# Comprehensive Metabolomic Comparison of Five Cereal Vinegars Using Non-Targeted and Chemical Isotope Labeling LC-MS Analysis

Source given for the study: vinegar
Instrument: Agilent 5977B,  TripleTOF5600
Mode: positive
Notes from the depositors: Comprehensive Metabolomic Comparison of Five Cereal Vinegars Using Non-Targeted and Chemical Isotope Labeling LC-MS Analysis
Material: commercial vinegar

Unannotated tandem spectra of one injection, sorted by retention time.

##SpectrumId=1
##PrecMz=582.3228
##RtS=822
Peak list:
(408.208,17)
(582.326,999)

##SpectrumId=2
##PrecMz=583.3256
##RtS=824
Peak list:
(583.198,98)
(583.215,49)
(583.240,147)
(583.307,956)
(583.336,999)

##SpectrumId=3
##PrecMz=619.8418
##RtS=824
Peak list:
(619.331,53)
(619.792,79)
(619.822,526)
(619.851,999)
(620.341,26)

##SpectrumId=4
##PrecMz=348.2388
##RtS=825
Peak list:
(55.057,214)
(72.083,999)
(107.083,66)
(118.086,851)
(121.065,317)
(131.993,55)
(142.070,229)

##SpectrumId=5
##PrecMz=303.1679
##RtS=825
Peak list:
(72.083,237)
(131.048,36)
(157.088,155)
(186.140,212)
(244.108,145)
(257.093,298)
(258.105,199)
(265.010,50)
(303.172,999)

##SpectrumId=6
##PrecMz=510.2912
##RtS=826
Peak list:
(86.097,113)
(112.117,35)
(155.118,124)
(157.133,256)
(183.110,193)
(183.119,90)
(185.122,135)
(211.115,97)
(225.198,174)
(253.192,132)
(254.139,71)
(279.179,55)
(296.203,151)
(326.176,686)
(367.241,254)
(395.257,22)
(413.244,45)
(439.271,162)
(510.295,999)

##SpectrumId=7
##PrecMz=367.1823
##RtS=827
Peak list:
(96.078,28)
(98.977,42)
(130.061,41)
(136.078,50)
(152.060,35)
(154.077,88)
(181.129,48)
(184.081,39)
(203.848,30)
(206.082,41)
(209.089,154)
(239.074,33)
(241.142,88)
(245.079,50)
(249.854,34)
(254.096,113)
(280.218,48)
(321.101,57)
(349.142,100)
(349.165,113)
(349.197,93)
(367.182,999)

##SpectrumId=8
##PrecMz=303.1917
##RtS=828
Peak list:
(55.057,122)
(72.083,507)
(84.959,179)
(110.063,84)
(125.867,60)
(144.083,96)
(144.992,64)
(146.095,201)
(154.068,66)
(155.080,66)
(156.894,100)
(180.078,71)
(185.070,54)
(186.147,999)
(187.071,73)
(192.098,110)
(200.859,56)
(213.065,78)
(215.866,59)
(220.856,79)
(242.970,83)
(259.009,64)

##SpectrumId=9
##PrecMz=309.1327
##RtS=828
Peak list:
(105.067,145)
(137.057,212)
(149.061,775)
(171.077,198)
(177.053,201)
(191.067,390)
(193.045,140)
(195.070,141)
(196.091,169)
(201.092,314)
(203.107,230)
(205.050,534)
(217.127,223)
(221.085,210)
(233.078,185)
(245.120,315)
(247.093,190)
(249.071,207)
(249.080,191)
(255.098,258)
(273.117,999)
(291.120,516)

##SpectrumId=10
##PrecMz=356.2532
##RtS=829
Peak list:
(70.067,283)
(72.084,126)
(73.047,72)
(86.098,425)
(86.104,79)
(116.064,76)
(129.063,120)
(132.099,81)
(144.103,999)
(161.094,161)
(185.160,144)
(197.130,109)
(208.115,81)
(225.108,95)
(251.956,45)
(267.994,231)
(283.186,71)
(296.131,97)
(296.836,49)
(313.124,75)
(338.136,130)
(338.172,104)

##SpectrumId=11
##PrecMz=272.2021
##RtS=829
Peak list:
(84.959,151)
(86.096,144)
(91.051,74)
(95.089,228)
(156.889,999)
(158.115,477)
(183.065,53)
(231.086,118)
(237.194,180)

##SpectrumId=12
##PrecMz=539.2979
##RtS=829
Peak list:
(158.094,257)
(213.127,865)
(214.134,289)
(223.062,305)
(233.127,201)
(241.152,205)
(248.984,208)
(259.179,106)
(267.005,646)
(281.048,663)
(281.154,442)
(282.056,774)
(283.050,222)
(284.046,999)
(317.137,938)
(381.193,514)
(521.237,466)

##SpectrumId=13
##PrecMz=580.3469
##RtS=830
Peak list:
(73.067,193)
(147.102,819)
(301.155,999)
(480.207,396)
(562.175,214)

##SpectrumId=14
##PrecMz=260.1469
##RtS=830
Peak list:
(72.082,80)
(91.059,60)
(92.057,83)
(110.063,62)
(128.062,258)
(129.065,304)
(130.068,63)
(143.086,193)
(144.088,330)
(145.079,57)
(157.086,94)
(158.093,174)
(159.101,60)
(172.082,57)
(173.089,109)
(173.113,93)
(189.104,81)
(200.107,228)
(201.110,729)
(225.147,249)
(242.160,74)
(243.158,999)

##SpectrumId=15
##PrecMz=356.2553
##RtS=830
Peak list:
(70.067,300)
(72.082,135)
(73.045,34)
(86.099,481)
(144.103,999)
(177.094,159)

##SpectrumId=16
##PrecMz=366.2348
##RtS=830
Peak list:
(91.055,143)
(129.053,170)
(130.064,341)
(143.088,357)
(279.078,999)

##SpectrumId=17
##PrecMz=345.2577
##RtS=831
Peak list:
(72.083,278)
(86.099,152)
(121.062,315)
(127.055,138)
(144.075,393)
(158.096,154)
(159.100,155)
(169.086,53)
(171.142,161)
(202.083,291)
(225.159,338)
(327.127,999)
(327.154,148)
(327.215,222)

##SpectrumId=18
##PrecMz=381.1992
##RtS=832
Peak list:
(91.054,155)
(92.055,468)
(120.073,534)
(120.084,178)
(236.131,999)
(276.153,540)

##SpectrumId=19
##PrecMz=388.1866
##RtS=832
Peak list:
(73.048,349)
(101.060,73)
(111.041,136)
(129.050,73)
(143.070,135)
(144.094,174)
(158.087,142)
(158.099,223)
(168.081,84)
(185.104,197)
(206.995,70)
(241.188,75)
(248.987,153)
(250.969,535)
(259.189,104)
(267.001,889)
(281.060,135)
(355.040,91)
(355.074,999)
(370.168,124)
(371.127,124)
(388.183,349)

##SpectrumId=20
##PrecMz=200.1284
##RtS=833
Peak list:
(55.937,186)
(70.069,70)
(71.933,282)
(72.939,248)
(84.078,133)
(89.937,39)
(96.957,82)
(98.933,83)
(126.091,879)
(128.948,283)
(140.960,222)
(142.065,198)
(182.107,168)
(200.131,999)

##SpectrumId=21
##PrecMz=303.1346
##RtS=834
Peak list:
(82.067,167)
(84.958,212)
(107.052,190)
(110.062,579)
(119.079,50)
(120.077,151)
(128.064,104)
(129.069,105)
(146.095,999)
(161.000,234)
(192.102,64)
(192.110,191)
(229.129,488)

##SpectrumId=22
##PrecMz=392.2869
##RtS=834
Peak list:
(65.041,27)
(71.087,37)
(121.033,122)
(149.025,999)
(150.031,761)
(194.102,93)
(346.089,165)

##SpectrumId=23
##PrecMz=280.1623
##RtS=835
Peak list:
(56.970,41)
(65.041,140)
(93.034,70)
(121.027,251)
(122.028,60)
(122.036,20)
(136.075,85)
(149.023,796)
(150.026,999)
(174.057,24)
(201.032,52)
(201.048,52)
(202.047,350)
(262.183,59)

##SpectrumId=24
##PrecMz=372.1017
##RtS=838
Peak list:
(73.049,301)
(74.048,67)
(101.063,42)
(129.053,36)
(133.019,36)
(134.021,36)
(153.066,52)
(208.022,45)
(208.035,30)
(248.989,148)
(249.991,33)
(250.967,248)
(251.960,132)
(251.972,379)
(266.018,68)
(267.001,391)
(267.999,999)
(282.048,52)
(282.065,52)
(290.146,89)
(355.111,79)
(356.070,432)

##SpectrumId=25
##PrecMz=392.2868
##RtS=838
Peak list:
(121.021,22)
(140.918,48)
(149.025,999)
(150.028,517)
(167.031,52)
(183.107,82)
(346.216,75)
(359.058,76)

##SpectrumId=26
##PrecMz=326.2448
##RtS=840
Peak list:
(70.069,143)
(97.062,88)
(100.074,23)
(156.137,507)
(166.126,135)
(281.184,999)

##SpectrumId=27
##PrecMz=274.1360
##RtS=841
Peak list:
(77.041,129)
(110.072,103)
(128.061,83)
(140.921,29)
(171.030,144)
(201.044,999)

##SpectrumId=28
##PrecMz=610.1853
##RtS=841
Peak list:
(73.045,72)
(147.065,114)
(207.035,54)
(221.066,42)
(221.086,133)
(248.988,30)
(267.001,338)
(281.046,173)
(341.008,52)
(355.067,847)
(400.968,188)
(489.060,62)
(610.183,999)

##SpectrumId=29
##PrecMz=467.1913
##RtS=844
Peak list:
(103.045,61)
(103.058,23)
(120.084,999)
(144.078,54)
(166.086,77)
(180.093,60)
(208.106,65)
(222.132,45)
(274.112,323)
(284.101,51)
(302.106,52)
(421.190,629)
(421.204,92)
(421.218,31)
(449.183,127)
(449.206,64)

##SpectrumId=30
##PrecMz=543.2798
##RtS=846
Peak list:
(55.058,20)
(72.084,206)
(91.054,43)
(119.046,37)
(136.076,753)
(165.053,62)
(171.149,95)
(182.081,168)
(190.125,68)
(199.135,22)
(199.149,37)
(235.142,999)
(263.138,769)
(281.148,515)
(317.176,33)
(362.205,430)
(380.211,69)
(525.161,36)
(543.273,615)

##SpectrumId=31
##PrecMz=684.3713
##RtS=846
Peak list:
(73.049,65)
(147.071,103)
(207.029,177)
(210.088,40)
(221.085,189)
(250.969,22)
(265.035,67)
(266.993,285)
(281.048,186)
(281.065,46)
(295.095,94)
(324.983,99)
(326.977,74)
(341.012,760)
(355.068,361)
(400.980,195)
(415.040,84)
(429.084,999)
(429.114,28)

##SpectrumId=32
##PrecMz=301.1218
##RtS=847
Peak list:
(55.057,92)
(56.055,34)
(58.999,41)
(68.049,34)
(70.995,28)
(72.083,181)
(85.011,22)
(86.009,36)
(97.013,23)
(114.037,482)
(114.091,42)
(160.041,999)
(164.003,30)
(229.078,69)
(255.097,109)
(255.114,116)
(255.124,24)
(259.121,58)
(301.118,20)

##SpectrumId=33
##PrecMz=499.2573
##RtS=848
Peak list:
(72.084,106)
(120.083,714)
(136.080,36)
(171.111,41)
(182.076,325)
(182.088,126)
(219.150,999)
(247.143,174)
(247.155,227)
(249.109,49)
(253.112,658)
(326.100,112)
(481.222,273)
(499.262,764)

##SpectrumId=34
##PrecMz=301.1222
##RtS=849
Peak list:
(61.009,30)
(68.049,47)
(72.085,65)
(80.056,34)
(84.958,106)
(85.015,35)
(86.004,231)
(114.037,327)
(160.040,999)
(255.112,46)
(255.122,336)
(255.142,92)
(259.101,62)

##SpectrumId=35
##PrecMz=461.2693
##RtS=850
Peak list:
(461.124,551)
(461.154,50)
(461.191,150)
(461.222,200)
(461.259,999)
(461.319,200)

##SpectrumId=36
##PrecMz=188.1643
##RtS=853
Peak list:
(55.057,389)
(55.935,57)
(56.053,79)
(57.060,58)
(57.069,36)
(72.082,999)
(72.937,49)
(86.097,151)
(128.065,65)

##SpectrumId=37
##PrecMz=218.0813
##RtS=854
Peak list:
(80.048,59)
(81.030,53)
(82.054,120)
(83.049,40)
(84.082,308)
(103.059,30)
(114.986,47)
(131.065,67)
(150.057,54)
(152.105,108)
(156.103,266)
(156.956,55)
(176.072,58)
(182.120,40)
(200.127,999)
(218.081,87)

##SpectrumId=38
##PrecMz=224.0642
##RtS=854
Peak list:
(56.947,29)
(73.050,22)
(74.046,55)
(91.056,49)
(96.935,31)
(103.058,39)
(116.002,69)
(118.921,42)
(119.000,126)
(133.009,111)
(134.007,111)
(137.960,113)
(161.958,65)
(177.979,51)
(190.997,141)
(191.998,908)
(207.026,37)
(207.032,55)
(208.033,999)

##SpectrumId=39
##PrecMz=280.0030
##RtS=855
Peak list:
(55.937,76)
(57.069,54)
(65.041,58)
(66.043,68)
(80.035,21)
(84.966,33)
(93.032,69)
(94.036,69)
(121.031,171)
(122.032,138)
(149.023,999)
(150.026,719)
(164.891,77)
(174.056,79)
(201.043,186)
(202.047,186)

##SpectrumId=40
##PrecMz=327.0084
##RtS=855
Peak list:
(77.040,269)
(80.975,118)
(98.984,999)
(152.054,108)
(152.065,589)
(153.073,244)
(168.060,625)
(174.988,116)
(187.031,180)
(200.101,248)
(215.019,321)
(215.033,321)
(229.104,133)
(235.111,134)
(251.038,69)
(251.058,208)

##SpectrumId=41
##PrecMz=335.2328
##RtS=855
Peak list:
(108.081,183)
(149.027,144)
(167.079,127)
(180.079,132)
(191.079,109)
(218.091,174)
(221.104,175)
(231.087,134)
(233.101,150)
(237.096,799)
(245.107,400)
(261.107,127)
(261.138,397)
(271.105,97)
(273.093,211)
(273.117,195)
(274.096,114)
(289.116,234)
(289.135,999)
(302.097,307)
(302.110,188)
(317.128,504)

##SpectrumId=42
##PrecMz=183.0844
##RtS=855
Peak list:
(50.021,26)
(55.938,275)
(56.945,999)
(72.937,119)
(77.037,65)
(80.974,66)
(85.944,77)
(97.966,537)
(98.984,147)
(100.930,167)
(113.960,39)
(115.047,40)
(115.057,40)

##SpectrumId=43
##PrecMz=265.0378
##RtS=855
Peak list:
(77.041,99)
(91.058,173)
(98.978,45)
(110.976,72)
(115.050,49)
(119.049,49)
(121.069,212)
(145.064,41)
(149.060,770)
(155.066,113)
(158.074,85)
(161.060,29)
(176.043,60)
(177.048,271)
(177.068,60)
(191.105,125)
(205.047,999)
(237.122,105)
(247.085,53)
(247.105,71)

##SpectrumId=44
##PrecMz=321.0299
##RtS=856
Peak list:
(55.937,550)
(71.930,63)
(72.081,42)
(81.031,66)
(107.967,77)
(133.984,85)
(147.998,210)
(155.035,92)
(161.983,94)
(175.993,993)
(178.979,66)
(219.983,999)

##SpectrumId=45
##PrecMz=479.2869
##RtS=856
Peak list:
(86.093,125)
(171.142,265)
(171.157,88)
(199.144,999)
(281.153,735)
(479.284,295)

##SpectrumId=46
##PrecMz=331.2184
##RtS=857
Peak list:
(72.081,216)
(72.085,359)
(86.098,105)
(98.984,449)
(101.060,511)
(121.069,62)
(165.071,218)
(166.081,218)
(167.090,511)
(229.084,342)
(232.150,645)
(285.022,191)
(285.116,95)
(313.024,599)
(313.110,999)
(316.137,100)

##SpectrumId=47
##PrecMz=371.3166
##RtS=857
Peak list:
(73.049,309)
(101.059,44)
(111.046,70)
(129.054,156)
(133.015,84)
(149.039,30)
(151.020,53)
(178.963,94)
(191.006,34)
(192.977,101)
(205.022,77)
(207.001,45)
(207.033,36)
(222.939,202)
(248.990,108)
(250.966,554)
(265.022,104)
(267.001,999)
(268.982,54)
(281.050,163)
(285.020,49)
(355.073,408)

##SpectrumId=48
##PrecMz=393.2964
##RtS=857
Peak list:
(71.090,63)
(88.078,35)
(110.095,78)
(136.112,65)
(149.018,228)
(150.027,160)
(151.030,69)
(156.137,396)
(168.034,48)
(173.043,98)
(393.301,999)

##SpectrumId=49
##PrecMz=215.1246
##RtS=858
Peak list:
(55.062,52)
(72.942,120)
(96.929,449)
(140.921,999)
(160.106,355)
(187.125,767)

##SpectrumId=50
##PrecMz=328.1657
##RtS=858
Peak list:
(73.052,131)
(98.980,304)
(98.987,51)
(115.055,109)
(144.079,122)
(169.081,199)
(183.091,999)
(185.061,139)
(191.064,141)
(215.026,373)
(282.169,385)
(282.177,171)
(311.230,359)
(328.163,461)

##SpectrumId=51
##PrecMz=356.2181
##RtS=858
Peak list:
(69.077,36)
(73.045,111)
(84.045,158)
(86.093,120)
(86.098,319)
(132.092,149)
(132.102,347)
(141.060,51)
(161.096,164)
(197.127,999)

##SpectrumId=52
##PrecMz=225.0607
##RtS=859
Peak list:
(77.040,96)
(101.951,55)
(105.035,234)
(109.025,38)
(132.007,42)
(135.011,64)
(162.949,93)
(164.965,94)
(166.985,141)
(180.965,147)
(192.001,51)
(192.996,671)
(209.032,999)

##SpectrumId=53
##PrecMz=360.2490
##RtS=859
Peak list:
(72.080,82)
(72.084,55)
(86.100,90)
(128.103,183)
(160.137,164)
(173.133,999)
(201.119,137)
(342.158,60)

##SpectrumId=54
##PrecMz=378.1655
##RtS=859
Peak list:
(147.080,74)
(149.028,74)
(314.138,81)
(314.153,54)
(332.162,999)

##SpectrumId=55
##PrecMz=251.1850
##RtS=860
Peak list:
(50.021,82)
(59.052,67)
(67.054,24)
(98.988,116)
(130.994,67)
(137.095,34)
(149.097,35)
(157.006,109)
(159.012,110)
(167.034,75)
(187.071,119)
(207.066,999)

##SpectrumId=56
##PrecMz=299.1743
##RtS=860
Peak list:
(121.067,91)
(155.064,52)
(156.077,91)
(167.071,161)
(170.097,122)
(183.088,168)
(184.100,112)
(191.000,243)
(192.999,86)
(194.976,87)
(197.103,204)
(199.120,146)
(199.137,117)
(202.987,59)
(204.999,59)
(209.038,210)
(223.125,248)
(250.983,230)
(266.994,68)
(282.049,139)
(283.044,784)
(299.173,999)

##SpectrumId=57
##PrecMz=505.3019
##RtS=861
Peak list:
(72.079,67)
(86.095,300)
(140.141,23)
(148.074,72)
(185.168,242)
(194.073,83)
(378.226,134)
(378.242,423)
(477.302,237)
(505.306,999)

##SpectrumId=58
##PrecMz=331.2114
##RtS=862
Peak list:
(91.049,303)
(98.985,999)
(139.054,62)
(141.072,126)
(167.081,205)
(195.041,221)
(197.096,111)
(208.094,305)
(295.100,272)
(313.042,935)

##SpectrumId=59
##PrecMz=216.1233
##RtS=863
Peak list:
(56.967,33)
(67.054,109)
(70.064,37)
(71.050,150)
(84.080,122)
(84.961,245)
(92.904,86)
(94.066,86)
(126.091,523)
(133.928,257)
(198.111,999)
(198.125,187)

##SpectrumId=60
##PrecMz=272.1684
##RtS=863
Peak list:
(56.965,54)
(79.056,63)
(84.046,934)
(84.965,392)
(85.051,229)
(86.098,560)
(87.099,331)
(112.895,226)
(130.071,243)
(156.888,756)
(197.133,199)
(198.130,999)

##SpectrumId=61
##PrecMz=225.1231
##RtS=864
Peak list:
(56.944,48)
(57.076,32)
(101.949,21)
(118.991,46)
(133.013,73)
(151.075,52)
(162.950,27)
(164.967,122)
(165.088,27)
(166.975,82)
(167.074,82)
(169.095,55)
(192.999,890)
(207.039,273)
(209.025,999)

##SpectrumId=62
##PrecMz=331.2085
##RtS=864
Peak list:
(98.978,20)
(98.987,94)
(101.063,50)
(141.068,12)
(143.090,12)
(156.888,25)
(167.084,51)
(180.074,80)
(230.128,60)
(295.038,179)
(313.037,264)
(331.210,999)

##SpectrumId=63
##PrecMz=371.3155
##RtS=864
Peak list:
(73.048,309)
(101.061,43)
(111.047,40)
(133.009,20)
(133.018,20)
(149.046,59)
(178.961,79)
(191.005,36)
(202.999,40)
(206.993,55)
(207.033,50)
(222.929,21)
(222.939,52)
(248.989,185)
(250.163,22)
(250.967,402)
(265.024,108)
(267.000,999)
(268.976,35)
(281.050,293)
(339.044,26)
(355.072,286)
